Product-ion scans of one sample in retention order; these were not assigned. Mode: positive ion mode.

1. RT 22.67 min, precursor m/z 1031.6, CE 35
strong (>30%): 869.4 415.4
medium (5-30%): 577.3 397.2 723.3 725.4
weak (<5%): 379.3 867.3 543.3 995.2 525.2

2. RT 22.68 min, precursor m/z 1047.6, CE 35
strong (>30%): 415.3
medium (5-30%): 397.2 577.4 416.4 885.5 722.8
weak (<5%): 543.5 723.4 379.3 523.5 950.2 973.4 754.2 413.3 559.4 507.3 934.4

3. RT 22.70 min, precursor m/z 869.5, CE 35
strong (>30%): 850.6 851.6
medium (5-30%): 852.6

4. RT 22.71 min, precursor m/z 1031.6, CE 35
strong (>30%): 869.3 415.3
medium (5-30%): 577.3 723.5 397.4
weak (<5%): 725.0 870.4 379.3 525.6 579.3

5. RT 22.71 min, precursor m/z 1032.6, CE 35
strong (>30%): 869.3 415.3 870.4
medium (5-30%): 577.3 416.3 397.3 723.3 725.2
weak (<5%): 724.4 379.4 995.3 578.4 398.6 525.4 705.6

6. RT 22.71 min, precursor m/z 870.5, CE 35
strong (>30%): 850.6 851.6
medium (5-30%): 852.5
weak (<5%): 722.5 853.6

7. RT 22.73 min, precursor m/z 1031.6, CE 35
strong (>30%): 869.3 415.3
medium (5-30%): 577.4 723.4 995.3 397.3 870.4
weak (<5%): 725.3 433.3 851.5 579.1 379.3 739.1 561.1

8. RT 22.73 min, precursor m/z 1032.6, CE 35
strong (>30%): 869.3 415.3 870.5
medium (5-30%): 577.3 723.3 397.3 416.3 578.4 724.6
weak (<5%): 725.4 995.4 379.4 525.5 433.3 559.4 726.4

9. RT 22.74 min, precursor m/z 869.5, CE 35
strong (>30%): 850.5 851.6
medium (5-30%): 852.6

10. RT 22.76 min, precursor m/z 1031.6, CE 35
strong (>30%): 869.3 415.4
medium (5-30%): 577.5 723.2 397.3
weak (<5%): 561.3 579.3 725.4 559.6 724.7 705.1 870.4 995.5

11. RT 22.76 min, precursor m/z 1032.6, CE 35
strong (>30%): 869.3 415.4 870.4
medium (5-30%): 577.3 416.3 723.3 397.4 725.4 578.3
weak (<5%): 543.5 995.4 561.4 724.4 579.3 559.4 379.5

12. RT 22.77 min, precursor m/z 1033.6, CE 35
strong (>30%): 869.3 870.4 415.3
medium (5-30%): 577.3 723.4 416.4 397.3 871.5 578.4 724.4 725.4
weak (<5%): 579.3 726.4 398.4 995.4 433.3 543.5 833.2 379.4 525.4 885.7 559.4 851.1 544.7 417.3

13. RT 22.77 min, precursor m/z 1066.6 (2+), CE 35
strong (>30%): 1031.4
medium (5-30%): 948.7 994.4 577.4 1037.8 886.4 863.8 1021.9 995.2 995.8 416.3
weak (<5%): 949.5 1037.0 786.5 709.5 1032.9 743.4 820.6 881.6 1023.8 856.8 768.8 872.3

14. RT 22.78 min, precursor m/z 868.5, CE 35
strong (>30%): 850.6 851.6
medium (5-30%): 852.5

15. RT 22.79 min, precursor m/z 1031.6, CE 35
strong (>30%): 869.3 415.3
medium (5-30%): 577.3 723.3 397.2 725.3
weak (<5%): 995.3 379.5 885.2 433.2 977.5

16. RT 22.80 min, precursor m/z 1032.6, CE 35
strong (>30%): 869.4 415.3 870.4
medium (5-30%): 577.3 397.3 723.4 416.4 578.5
weak (<5%): 725.5 724.5 379.5 398.5 543.4 541.3 433.3 293.1 559.3

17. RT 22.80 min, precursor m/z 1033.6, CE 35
strong (>30%): 869.4 415.4 870.3
medium (5-30%): 577.3 723.3 416.4 871.4 397.3 578.3 724.4 725.3
weak (<5%): 579.2 726.3 995.4 687.3 996.5 379.3 559.4 541.4 398.4 417.4

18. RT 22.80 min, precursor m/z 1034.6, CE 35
strong (>30%): 870.4 871.4 416.3
medium (5-30%): 415.3 578.3 869.4 724.4 577.4 397.2 725.2 872.3 996.4
weak (<5%): 398.3 417.5 726.1 688.3 579.3 723.1 399.4 542.4 997.4 580.4

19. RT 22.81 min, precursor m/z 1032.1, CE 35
strong (>30%): 869.3 415.3
medium (5-30%): 870.4 577.3 397.4 416.3 723.2 724.6 559.4
weak (<5%): 725.3 379.3 578.3 541.5 995.3 523.6 398.4 433.5

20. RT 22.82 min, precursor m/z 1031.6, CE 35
strong (>30%): 869.3 415.3
medium (5-30%): 577.3 723.5 397.3 725.3
weak (<5%): 379.3 543.4 995.4 870.4

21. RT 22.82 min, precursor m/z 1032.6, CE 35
strong (>30%): 869.3 415.3 870.4
medium (5-30%): 577.4 723.3 397.3 416.4 725.3 724.4
weak (<5%): 578.4 541.4 996.3 995.4

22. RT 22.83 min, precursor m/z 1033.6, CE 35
strong (>30%): 869.3 415.3 870.4
medium (5-30%): 577.3 723.4 871.4 416.4 578.5 397.3 725.2 726.1
weak (<5%): 724.4 398.3 433.2 579.4 669.4 379.8 541.3 293.2 543.4 995.5 705.5 561.5 417.3

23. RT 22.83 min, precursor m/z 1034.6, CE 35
strong (>30%): 870.3 416.3
medium (5-30%): 415.3 871.4 869.3 578.3 724.5 577.3 398.3 725.6 397.2 417.3 726.4 872.4
weak (<5%): 723.7 996.4 579.3 852.3 544.3 380.4 293.2 727.4

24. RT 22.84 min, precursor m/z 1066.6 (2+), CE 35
strong (>30%): 1031.4
medium (5-30%): 869.7
weak (<5%): 820.4 837.5 620.3 550.4 952.5

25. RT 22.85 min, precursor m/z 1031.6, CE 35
strong (>30%): 869.3 415.3
medium (5-30%): 577.4 723.3 397.2 870.4
weak (<5%): 379.4 543.4 725.4 293.3 705.4 851.1 579.2

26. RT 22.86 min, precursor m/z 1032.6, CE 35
strong (>30%): 869.3 415.3 870.4
medium (5-30%): 577.4 723.2 397.3 416.4 724.4 507.6
weak (<5%): 578.4 725.3 559.3 995.5 293.1 398.4 417.5 561.5 433.3 544.2 885.6 978.3 379.4

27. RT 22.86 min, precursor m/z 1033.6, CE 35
strong (>30%): 869.3 415.3 870.4
medium (5-30%): 577.3 723.3 416.4 397.3 871.4 725.2 578.3 724.4
weak (<5%): 739.3 561.5 726.3 543.4 379.5 579.3 293.2 995.4 851.0 559.3 398.6 417.3

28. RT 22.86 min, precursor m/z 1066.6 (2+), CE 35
strong (>30%): 1031.3
medium (5-30%): 948.5 863.7 994.7 1037.8
weak (<5%): 425.7 1990.9 869.3 995.9 547.5 725.6 413.5 805.3 1047.3 397.6 415.7 559.4 885.7 785.8 768.6

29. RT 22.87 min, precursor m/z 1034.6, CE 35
strong (>30%): 870.3 415.4 871.3 416.3
medium (5-30%): 869.3 578.3 397.4 724.3 417.3 872.3 577.3 723.3
weak (<5%): 706.3 996.4 725.6 579.3 398.4 726.4 727.1 542.5 434.1

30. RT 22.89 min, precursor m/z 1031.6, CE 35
strong (>30%): 869.3 415.3
medium (5-30%): 577.3 723.3 725.3 397.3
weak (<5%): 721.3 379.4 293.2 579.3 559.4 870.4 995.5

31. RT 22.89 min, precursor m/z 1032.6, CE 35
strong (>30%): 869.3 415.3 870.4
medium (5-30%): 577.3 723.3 397.4 416.4 724.5 578.4 725.3
weak (<5%): 543.4 379.3 559.5 541.4 579.3 433.2 507.5

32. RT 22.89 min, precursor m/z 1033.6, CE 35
strong (>30%): 869.4 870.4 415.3
medium (5-30%): 577.3 723.4 416.4 397.3 871.5 724.5 725.4 578.4
weak (<5%): 379.2 559.3 398.5 417.2 507.4 739.2 561.4 433.2 669.4 543.6 726.3 579.4

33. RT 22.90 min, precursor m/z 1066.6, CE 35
strong (>30%): 1031.3
weak (<5%): 415.8 869.6 577.3 1032.0 864.5 1037.9 725.4 986.4 638.7

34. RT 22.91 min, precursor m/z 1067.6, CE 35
strong (>30%): 1031.3
medium (5-30%): 1032.4
weak (<5%): 995.8 994.8 1038.5 869.7

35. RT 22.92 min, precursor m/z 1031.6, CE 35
strong (>30%): 869.3 415.3
medium (5-30%): 577.3 397.4 723.2 725.2
weak (<5%): 379.5 870.5 559.4 433.2 541.4 525.5

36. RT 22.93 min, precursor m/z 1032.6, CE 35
strong (>30%): 869.3 415.3 870.4
medium (5-30%): 577.4 397.3 723.3 416.3 725.3
weak (<5%): 578.3 724.4 379.3 687.3 559.6 995.4 579.2 849.3 705.5 561.2 996.3

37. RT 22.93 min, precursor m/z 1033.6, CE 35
strong (>30%): 869.3 870.4 415.3
medium (5-30%): 416.2 577.3 723.3 871.4 397.3 578.4 724.4
weak (<5%): 398.4 725.3 561.5 579.3 543.3 399.4 433.2 559.2 379.3 541.4

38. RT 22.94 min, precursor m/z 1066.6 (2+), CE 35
strong (>30%): 1031.4 1037.6
medium (5-30%): 948.6 864.7 994.7 863.8 1038.5 869.6
weak (<5%): 415.9 995.6 856.7 1004.5 949.9 752.5 477.6 1047.7 399.1 781.2 725.5 819.3 654.5 1020.9 653.4 578.4 723.2 1034.4 875.7 1040.2

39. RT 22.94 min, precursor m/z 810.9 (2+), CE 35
strong (>30%): 736.7 680.1
medium (5-30%): 1164.6 666.1 722.6 788.1 737.5 681.0 1065.6 1221.6 1165.6 723.6 1066.6 793.2 994.5 667.1 1222.6 727.7
weak (<5%): 794.1 789.1 1166.6 308.3 995.6 439.2 671.3

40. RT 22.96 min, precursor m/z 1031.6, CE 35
strong (>30%): 869.3 415.4
medium (5-30%): 577.4 397.4 723.3 725.2
weak (<5%): 995.5 870.4 579.1 559.4 885.3 379.4

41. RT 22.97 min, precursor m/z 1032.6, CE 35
strong (>30%): 869.4 415.3 870.4
medium (5-30%): 577.4 723.4 416.5 397.3 724.4 578.4
weak (<5%): 559.3 725.2 561.3 379.3 726.0 995.4 543.4

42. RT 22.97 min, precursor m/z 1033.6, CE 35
strong (>30%): 869.4 415.3 870.4
medium (5-30%): 577.4 416.3 723.3 871.4 397.3 578.5 725.3 724.5
weak (<5%): 398.4 379.4 417.4 543.3 739.4 411.4 995.4 579.4 559.4

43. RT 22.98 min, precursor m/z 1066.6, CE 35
strong (>30%): 1031.3
medium (5-30%): 1037.6 994.8 948.7 863.8 952.7 857.6 819.4 869.6 950.7 1022.8 765.5 949.6 641.3 868.6 787.8 901.2
weak (<5%): 785.8 881.8 722.5 655.6 506.4 796.8 856.7 636.8 767.5 951.7 1023.4

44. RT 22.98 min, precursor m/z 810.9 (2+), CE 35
strong (>30%): 736.7 680.1
medium (5-30%): 666.2 737.6 1164.6 722.6 681.0 788.6 1165.6 793.3 1065.6 1221.6 787.9 727.7 1222.7 1066.6
weak (<5%): 994.5 1166.5 794.3 667.3 723.5 538.3 728.5 308.3 995.6 456.3

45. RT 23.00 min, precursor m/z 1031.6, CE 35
strong (>30%): 869.3 415.3
medium (5-30%): 723.5 577.4 397.2 725.1
weak (<5%): 870.4 559.4 543.4 995.6 293.2 433.0 849.5

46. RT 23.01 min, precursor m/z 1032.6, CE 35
strong (>30%): 869.4 415.4 870.4
medium (5-30%): 577.3 416.4 723.3 397.3 725.2
weak (<5%): 543.2 578.3 724.3 995.6 379.5

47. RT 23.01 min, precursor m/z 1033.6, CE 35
strong (>30%): 869.3 870.4 415.3
medium (5-30%): 577.4 723.3 416.3 397.4 871.5 725.4 724.3
weak (<5%): 578.2 398.4 995.4 579.3 379.4 541.4 559.3 561.3 885.3

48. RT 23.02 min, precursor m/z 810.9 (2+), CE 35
strong (>30%): 736.7 680.1
medium (5-30%): 722.8 1164.6 737.5 788.2 666.1 681.2 1165.6 1221.7 1065.5 793.6 1222.6 727.7 667.0 994.5
weak (<5%): 1066.5 308.2 1166.7 728.5 789.2 1223.7 995.6 723.7 1067.7 735.8

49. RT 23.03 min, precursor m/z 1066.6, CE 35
strong (>30%): 1031.4
medium (5-30%): 826.9 953.8 995.1 994.4 654.2 819.4 1038.1 432.4 1003.1 785.4 740.7 719.8 692.4
weak (<5%): 883.5 754.4 891.5 869.4 882.6 866.4 946.2 1047.4 948.1 434.4 1007.2 625.3

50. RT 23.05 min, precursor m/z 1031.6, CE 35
strong (>30%): 869.4 415.3
medium (5-30%): 577.3 397.3 723.3 725.2 995.4
weak (<5%): 870.3 433.2 559.4 543.5 293.1 541.5 507.7

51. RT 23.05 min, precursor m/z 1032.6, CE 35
strong (>30%): 869.3 415.3 870.4
medium (5-30%): 577.3 397.3 416.4 723.3
weak (<5%): 725.3 724.5 578.4 398.4 995.3 996.4

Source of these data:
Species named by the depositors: Solanum melongena
Acquired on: LTQ-FT (Thermo Fisher Scientific)
Sample: cultivar: Senryounigou; tissue: flesh of fruit; organism: Solanum melongena
Dataset: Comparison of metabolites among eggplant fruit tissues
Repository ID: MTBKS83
